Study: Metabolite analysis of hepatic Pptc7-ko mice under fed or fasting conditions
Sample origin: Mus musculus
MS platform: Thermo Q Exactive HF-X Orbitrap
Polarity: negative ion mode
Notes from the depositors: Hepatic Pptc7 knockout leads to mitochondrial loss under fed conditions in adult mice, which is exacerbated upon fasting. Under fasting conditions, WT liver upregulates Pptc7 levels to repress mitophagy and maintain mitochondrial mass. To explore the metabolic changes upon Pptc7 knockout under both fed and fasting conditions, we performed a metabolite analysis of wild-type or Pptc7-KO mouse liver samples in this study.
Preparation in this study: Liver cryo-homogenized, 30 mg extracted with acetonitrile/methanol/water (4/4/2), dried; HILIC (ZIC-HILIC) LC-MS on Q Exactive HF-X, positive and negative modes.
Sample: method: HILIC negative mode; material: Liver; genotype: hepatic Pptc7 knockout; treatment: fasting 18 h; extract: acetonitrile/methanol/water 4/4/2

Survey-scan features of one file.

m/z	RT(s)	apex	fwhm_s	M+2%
127.000	558	1.7e6	15	-
131.034	558	8.1e5	21	-
240.080	558	6.5e5	13	-
130.086	559	1.5e6	5	-
101.023	559	3.6e6	18	-
219.007	561	7.1e5	56	-
79.956	561	6.6e5	4	-
221.066	561	3.9e6	4	-
161.045	561	3.7e6	17	-
116.024	563	1.8e6	11	-
146.045	563	1.6e6	4	-
135.970	563	8.2e5	2	-
262.069	563	1.8e6	5	-
152.995	563	1.7e6	3	-
99.008	563	1.3e6	6	-
174.992	563	1.0e6	65	-
116.971	563	8.1e5	6	-
338.056	563	6.5e5	5	-
112.987	564	1.7e6	7	-
84.950	564	1.5e6	5	-
114.935	564	8.2e5	5	-
85.003	564	8.0e5	45	-
116.971	565	8.1e5	19	-
205.065	565	6.9e5	3	-
219.977	566	8.3e5	61	-
221.066	567	2.8e6	3	-
111.008	567	9.3e5	8	-
129.018	567	1.4e6	8	-
128.071	567	8.9e5	3	-
79.956	567	7.4e5	2	-
99.008	568	1.3e6	6	-
145.061	568	9.2e5	6	-
140.986	568	8.9e5	12	-
124.006	568	7.4e5	6	-
111.008	569	9.8e5	9	-
141.048	569	6.9e5	3	-
128.071	569	1.5e6	4	-
148.969	569	8.3e5	24	-
205.065	569	7.6e5	3	-
146.045	571	6.7e5	5	-
114.935	572	1.4e6	7	-
141.046	572	7.3e5	11	-
116.024	573	1.7e6	4	-
68.013	574	1.1e6	41	-
116.927	575	8.1e5	12	-
140.985	575	7.7e5	4	-
216.098	575	1.2e6	5	-
127.000	576	1.5e6	16	-
173.056	576	1.6e6	5	-
167.931	578	1.3e6	24	-
686.141	578	1.2e6	4	-
254.961	578	1.0e6	33	-
79.956	578	7.1e5	7	-
292.946	578	2.4e6	22	-
391.908	578	1.5e6	21	-
286.912	578	1.3e6	22	-
196.072	579	2.4e6	6	-
370.868	579	2.1e6	18	20
311.901	579	6.3e5	17	-
315.927	579	6.3e5	23	-
146.849	579	6.1e5	3	-
408.090	579	6.5e5	5	-
293.891	579	6.4e5	17	-
140.986	582	8.8e5	10	-
102.055	583	9.4e5	2	-
348.087	583	6.7e5	5	-
313.931	583	5.5e6	24	-
376.118	583	1.3e6	4	-
84.950	584	1.6e6	5	-
116.024	584	1.7e6	2	-
103.039	586	2.3e6	26	-
99.008	586	1.8e6	15	-
84.950	586	1.8e6	2	-
111.008	586	1.4e6	14	-
112.987	586	1.4e6	9	-
527.681	586	6.6e5	3	-
151.017	587	5.3e6	4	4
228.993	587	3.0e6	26	-
290.945	587	2.3e6	9	-
129.018	587	2.0e6	19	-
145.013	587	1.1e6	25	-
220.007	587	1.1e6	5	-
196.058	587	8.6e5	4	-
525.664	587	5.3e6	4	-
116.928	587	3.2e6	8	-
207.050	587	3.1e6	5	-
132.867	588	1.6e6	18	-
71.013	588	1.5e6	15	-
524.656	588	3.0e6	3	-
114.935	588	2.2e6	23	-
116.024	588	1.5e6	11	-
507.665	588	6.3e5	3	-
512.656	589	5.7e6	3	-
511.648	589	2.7e6	3	-
274.950	589	1.1e6	7	-
116.933	589	1.0e6	23	-
174.457	589	8.4e5	3	-
175.594	589	8.3e5	3	-
311.062	589	6.7e5	2	-
351.057	589	2.5e6	5	-
184.058	589	8.8e5	5	-
258.986	589	7.2e5	6	-
234.991	589	6.8e5	6	-
494.657	590	6.2e5	3	-
499.649	590	5.3e6	3	-
88.039	590	8.8e5	7	-
510.640	590	7.2e5	2	-
174.980	591	2.7e6	6	-
498.641	591	2.3e6	3	-
174.016	591	8.3e5	7	-
175.172	591	5.1e6	7	-
175.068	591	2.0e6	7	-
497.633	592	1.4e6	3	-
214.832	592	6.7e5	11	-
175.177	593	1.9e6	2	-
253.002	593	1.9e6	6	-
116.006	593	6.6e5	6	-
260.002	593	8.4e5	7	-
330.979	593	6.1e5	6	-
485.634	594	3.9e6	3	-
484.625	594	1.0e6	3	-
267.108	594	7.9e5	5	-
217.107	594	6.5e5	5	-
212.834	594	6.5e5	11	-
371.083	594	1.8e6	3	-
259.130	594	1.1e6	4	-
79.956	594	1.1e6	3	-
472.626	595	2.8e6	4	-
234.921	595	1.4e6	12	-
311.901	595	7.0e5	10	-
155.946	595	6.7e5	32	-
91.029	595	1.2e6	19	-
435.066	596	1.6e6	4	-
379.071	596	7.0e5	4	-
459.618	597	4.0e6	3	-
158.938	597	3.0e6	11	-
84.950	597	2.9e6	11	-
177.040	597	1.7e6	6	-
135.970	597	1.3e6	39	-
277.054	597	9.5e5	7	-
305.045	597	9.0e5	6	-
586.096	598	5.6e6	3	4
391.571	598	3.8e6	3	-
272.883	598	2.7e6	6	-
136.891	598	2.1e6	4	-
806.132	598	1.6e6	3	-
195.905	598	1.5e6	6	-
413.091	598	1.4e6	6	-
161.913	598	1.3e6	4	-
236.953	598	1.3e6	9	-
230.996	598	1.2e6	3	-
237.950	598	1.1e6	10	-
391.109	598	9.6e5	2	-
117.928	598	9.5e5	10	-
446.993	598	9.4e5	3	-
362.102	598	8.1e5	4	-
294.976	598	8.0e5	3	-
135.894	598	7.6e5	4	-
369.016	598	7.2e5	3	-
299.024	598	6.8e5	4	-
608.078	598	6.8e5	4	-
274.129	598	6.7e5	5	-
272.114	598	6.5e5	5	-
129.018	599	1.3e6	8	-
232.979	600	5.5e6	47	-
208.934	600	3.8e6	11	-
391.908	600	3.2e6	9	12
370.868	600	2.7e6	10	18
314.930	600	1.6e6	11	-
116.024	600	1.5e6	9	-
286.912	600	1.5e6	10	-
315.927	600	1.2e6	9	-
195.225	600	9.8e5	6	-
140.907	600	9.1e5	5	-
293.891	600	7.7e5	10	-
430.835	600	7.1e5	9	-
288.909	600	7.0e5	11	-
187.108	600	6.6e5	4	-
292.891	600	3.7e6	11	-
310.902	600	3.7e6	10	-
173.957	600	3.3e6	36	-
174.954	600	2.5e6	32	-
233.924	600	1.9e6	34	9
210.931	600	1.5e6	12	-
96.975	600	1.1e6	27	-
167.931	600	8.7e5	9	-
336.898	601	1.2e6	18	-
445.602	601	2.4e6	3	-
366.079	601	2.3e6	4	-
469.885	601	6.7e5	9	-
241.011	602	2.8e6	3	-
208.984	602	2.0e6	3	-
135.944	602	1.1e6	6	-
151.012	602	8.0e5	4	-
124.096	603	5.4e6	2	-
375.950	603	4.2e6	3	11
453.927	603	1.7e6	3	-
303.032	603	8.5e5	4	-
392.113	603	6.3e5	3	-
446.104	603	6.1e5	4	-
297.972	603	4.5e6	6	-
281.996	603	1.3e6	8	-
193.035	603	1.2e6	4	-
155.045	603	1.2e6	13	-
320.065	604	8.4e5	6	-
305.081	604	6.2e5	4	-
404.104	604	1.1e6	5	-
230.103	605	4.9e6	4	-
165.040	605	2.4e6	10	-
228.087	605	2.3e6	4	-
181.028	605	1.4e6	3	-
401.946	605	7.1e5	7	-
411.983	605	6.7e5	7	-
466.123	605	3.4e6	4	-
341.109	605	1.6e6	5	-
419.957	605	8.8e5	7	-
286.978	605	8.6e5	7	-
401.129	605	6.1e5	4	-
624.066	606	4.8e6	5	22
749.081	606	3.9e6	6	31
874.095	606	3.1e6	6	33
999.109	606	1.0e6	5	-
123.303	606	9.2e5	6	-
223.932	606	7.6e5	7	-
81.952	606	4.0e6	6	-
106.980	606	2.5e6	6	-
150.022	606	1.8e6	6	-
123.668	606	1.3e6	7	-
124.346	606	1.3e6	6	-
187.002	606	1.2e6	7	-
123.596	606	9.9e5	6	-
253.056	606	9.3e5	9	-
111.946	606	8.8e5	7	-
521.033	606	8.2e5	7	-
374.036	606	8.1e5	5	-
124.716	606	6.7e5	6	-
124.647	606	6.7e5	6	-
80.964	607	1.2e6	6	-
123.670	607	1.1e6	6	-
124.344	607	1.1e6	4	-
123.371	607	9.0e5	7	-
126.093	607	8.0e5	3	-
124.417	608	1.1e6	6	-
248.766	608	1.1e6	4	-
125.910	608	1.0e6	4	-
249.274	608	8.5e5	5	-
330.130	608	4.8e6	4	-
473.101	608	3.1e6	3	-
119.975	608	1.6e6	6	-
433.113	608	7.9e5	5	-
455.145	608	6.1e5	4	-
124.098	609	4.1e6	3	-
452.138	609	2.4e6	3	-
431.586	609	2.3e6	3	-
411.075	609	1.1e6	3	-
308.098	609	1.0e6	5	-
337.077	609	8.9e5	4	-
131.034	610	2.3e6	9	-
433.056	610	7.5e5	5	-
116.071	610	2.6e6	13	-
158.938	610	2.5e6	14	-
101.023	610	1.7e6	31	-
133.013	610	1.4e6	6	-
236.004	610	8.2e5	23	-
135.894	610	7.5e5	5	-
136.891	611	2.1e6	5	-
114.055	611	2.0e6	16	-
161.913	611	1.5e6	4	-
264.041	611	7.7e5	5	-
135.944	611	1.1e6	8	-
594.062	612	3.4e6	3	5
365.135	612	1.9e6	4	-
375.950	612	1.6e6	7	16
368.063	612	1.2e6	4	-
254.015	612	2.9e6	23	-
241.011	612	1.6e6	3	-
295.920	612	7.7e5	7	-
459.600	612	7.3e5	4	-
208.984	613	3.2e6	6	-
143.990	613	8.8e5	24	-
114.935	614	1.3e6	25	-
558.064	614	6.5e5	5	-
391.908	614	3.3e6	6	14
424.579	614	2.0e6	4	-
167.931	614	1.1e6	5	-
469.885	614	8.4e5	5	19
142.998	614	7.1e5	24	-
373.897	614	6.6e5	6	-
103.039	615	2.6e6	15	-
280.028	616	9.9e5	5	-
246.023	616	7.5e5	2	-
370.069	616	1.3e6	3	-
306.076	617	2.4e6	4	-
193.035	618	5.3e6	7	-
116.071	618	2.0e6	24	-
168.980	618	1.9e6	3	-
128.034	618	1.7e6	32	-
116.024	618	1.5e6	4	-
245.114	618	1.2e6	5	-
103.003	618	1.1e6	4	-
217.979	618	1.0e6	4	-
350.860	618	8.0e5	12	-
272.089	618	7.6e5	4	-
96.959	618	6.7e5	3	-
231.087	618	6.7e5	3	-
195.905	618	2.9e6	4	-
71.013	618	2.3e6	4	-
136.891	618	2.1e6	4	-
136.990	618	1.3e6	21	-
287.125	618	9.2e5	3	-
299.024	618	7.0e5	4	-
99.044	619	5.2e6	5	-
331.555	619	4.3e6	4	-
101.023	619	3.2e6	8	-
260.971	619	1.7e6	4	-
115.003	619	1.6e6	4	-
173.092	619	1.6e6	6	-
135.970	619	1.1e6	32	-
192.911	619	1.0e6	4	-
196.903	619	8.5e5	5	-
377.002	619	8.4e5	3	-
273.883	619	8.0e5	7	-
135.894	619	7.3e5	4	-
305.045	619	6.8e5	3	-
686.099	619	4.8e6	4	6
272.883	619	4.3e6	11	-
159.029	619	4.0e6	4	-
267.072	619	3.5e6	4	-
376.136	619	3.1e6	4	-
265.083	619	3.1e6	4	-
133.013	619	2.8e6	4	-
127.050	619	9.1e5	4	-
428.562	619	8.7e5	3	-
683.091	619	7.7e5	4	-
248.973	619	7.4e5	32	-
256.919	619	6.5e5	4	-
74.024	620	3.4e6	6	-
216.087	620	2.9e6	4	-
136.006	620	2.7e6	4	-
200.053	620	1.3e6	6	-
292.016	620	1.8e6	5	7
280.028	621	1.2e6	10	-
131.045	622	8.6e5	4	-
170.043	622	1.8e6	5	-
184.028	622	9.8e5	5	-
232.082	622	8.0e5	5	-
262.005	623	9.8e5	5	-
167.931	623	9.4e5	12	-
392.113	623	6.3e5	5	-
351.057	624	1.0e6	4	-
145.050	624	9.8e5	7	-
159.065	624	9.0e5	5	-
455.097	625	6.4e5	3	-
157.013	626	5.1e6	3	-
244.082	626	2.2e6	4	-
187.060	626	1.8e6	4	-
91.029	626	1.3e6	25	-
410.563	626	1.1e6	3	-
373.897	626	8.2e5	13	-
143.070	626	7.9e5	9	-
347.103	626	1.2e6	5	-
189.076	626	8.3e5	4	-
255.110	626	6.6e5	5	-
274.112	626	6.2e5	5	-
145.013	627	5.6e6	4	-
116.034	627	1.1e6	7	-
212.065	628	1.9e6	5	-
304.027	628	1.7e6	5	-
116.024	628	1.4e6	17	-
236.953	628	2.0e6	26	-
404.104	628	1.8e6	11	-
112.051	628	1.7e6	8	-
154.965	628	1.3e6	3	-
283.113	628	1.0e6	3	-
309.094	629	7.8e5	4	-
363.098	629	7.6e5	4	-
295.097	629	7.0e5	4	-
268.080	629	6.8e5	4	-
207.014	630	3.2e6	4	-
79.956	630	1.4e6	3	-
152.985	630	1.2e6	4	-
370.868	630	5.2e6	13	21
391.908	630	4.4e6	13	15
174.954	630	3.8e6	26	-
233.924	630	3.4e6	14	7
292.946	630	3.3e6	14	-
314.930	630	2.5e6	14	-
315.927	630	1.6e6	13	-
237.950	630	1.4e6	26	-
312.898	630	1.1e6	10	-
165.019	630	1.1e6	3	-
203.075	630	1.1e6	8	-
469.885	630	1.1e6	12	-
288.909	630	1.1e6	14	-
294.888	630	1.0e6	11	-
295.920	630	8.8e5	14	-
508.813	630	8.6e5	4	28
228.996	630	7.9e5	4	-
412.824	630	6.4e5	11	30
254.961	630	6.3e5	21	-
